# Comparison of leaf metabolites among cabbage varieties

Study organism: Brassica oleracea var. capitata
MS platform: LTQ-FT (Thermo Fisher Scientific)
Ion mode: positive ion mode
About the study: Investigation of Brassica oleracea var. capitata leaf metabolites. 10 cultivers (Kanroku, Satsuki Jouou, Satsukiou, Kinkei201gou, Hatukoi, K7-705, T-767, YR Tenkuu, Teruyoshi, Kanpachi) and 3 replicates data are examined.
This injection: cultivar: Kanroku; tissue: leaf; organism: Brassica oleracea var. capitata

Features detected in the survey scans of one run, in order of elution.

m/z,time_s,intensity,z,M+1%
308.001,18,6.5e5,1,14
235.181,18,2.8e5,1,3
235.180,22,3.1e5,-,-
311.995,22,1.9e5,-,-
267.951,22,6.3e4,1,8
265.954,22,5.9e4,-,-
540.612,24,7.3e4,-,-
235.181,26,1.8e5,-,-
609.270,26,1.2e5,-,-
308.002,30,6.4e5,1,1
311.001,30,1.0e5,1,3
376.038,31,1.1e5,-,-
378.036,31,9.7e4,1,13
309.004,31,8.7e4,-,-
1101.671,31,6.9e4,-,-
378.035,44,1.0e5,-,-
235.180,46,2.6e5,1,5
311.995,46,1.8e5,-,-
810.399,46,1.6e5,2,85
810.373,46,1.5e5,2,85
307.998,46,1.2e5,-,-
609.269,46,1.0e5,-,-
309.995,46,1.0e5,-,-
307.994,46,8.3e4,1,18
267.951,46,7.5e4,-,-
540.612,46,7.1e4,3,81
265.954,46,6.6e4,1,13
609.302,46,6.3e4,-,-
235.180,50,3.0e5,-,-
376.038,50,1.1e5,-,-
376.038,62,1.1e5,-,-
309.004,62,8.7e4,-,-
236.184,62,6.2e4,-,-
308.001,69,8.9e5,1,13
610.284,69,6.4e5,-,-
235.180,69,3.9e5,1,2
376.039,69,1.4e5,-,-
378.035,69,1.4e5,1,14
311.001,69,1.3e5,-,-
540.613,69,8.1e4,3,81
